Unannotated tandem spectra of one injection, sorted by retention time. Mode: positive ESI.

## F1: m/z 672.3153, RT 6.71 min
dominant (>50%):
672.3694

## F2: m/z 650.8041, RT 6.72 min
dominant (>50%):
650.3557 650.8586

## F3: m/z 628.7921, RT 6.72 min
dominant (>50%):
628.3430 628.8450

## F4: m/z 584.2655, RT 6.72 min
dominant (>50%):
584.3169

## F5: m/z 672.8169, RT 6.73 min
dominant (>50%):
672.3683 672.8718

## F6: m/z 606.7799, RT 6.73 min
dominant (>50%):
606.3297 606.8315

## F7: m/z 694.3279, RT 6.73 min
dominant (>50%):
568.7325 675.8321
major (20-50%):
178.1184 184.0718 223.1044 269.1650 292.0279 331.0015 405.7210 411.7958 475.7323 540.2917 564.0790 622.2869

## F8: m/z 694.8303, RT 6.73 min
dominant (>50%):
207.1433 228.0883 297.1765 311.2971 414.3425 496.2635 518.7751 534.6895 568.1751 648.2597 653.2653
major (20-50%):
199.1196 446.1968 600.2659

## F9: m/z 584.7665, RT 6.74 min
dominant (>50%):
584.3174 584.8190

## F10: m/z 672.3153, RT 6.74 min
dominant (>50%):
215.1262 367.9776 407.9200 504.2543 538.0404 558.7231 575.1616 589.7225 596.5460 603.6650 626.8351 627.2632 647.3620 647.8431

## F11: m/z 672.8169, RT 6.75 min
dominant (>50%):
215.1404 259.0854 284.0952 309.0178 373.2160 439.0499 447.0851 501.8562 504.2428 512.7295 550.0634 617.8743 631.2838 636.2164

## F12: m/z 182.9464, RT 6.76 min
dominant (>50%):
156.0955 157.0638 164.1408

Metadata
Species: Zostera marina
Study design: Eelgrass (Zostera marina) leaf surface and whole tissue metabolites were compared across extraction methods by LC-MS/MS to understand chemical defence against epiphytic yeasts. Surface extracts were obtained by C18 adsorption or isopropanol dipping, and whole leaf extracts by methanol extraction before and after surface removal.
Material: leaf
Method: UPLC-QTOF DDA MS/MS, 1 uL injection
Extract: leaf surface, isopropanol dipping
Title: Zostera 171106 CDWpeak 150-1200mz
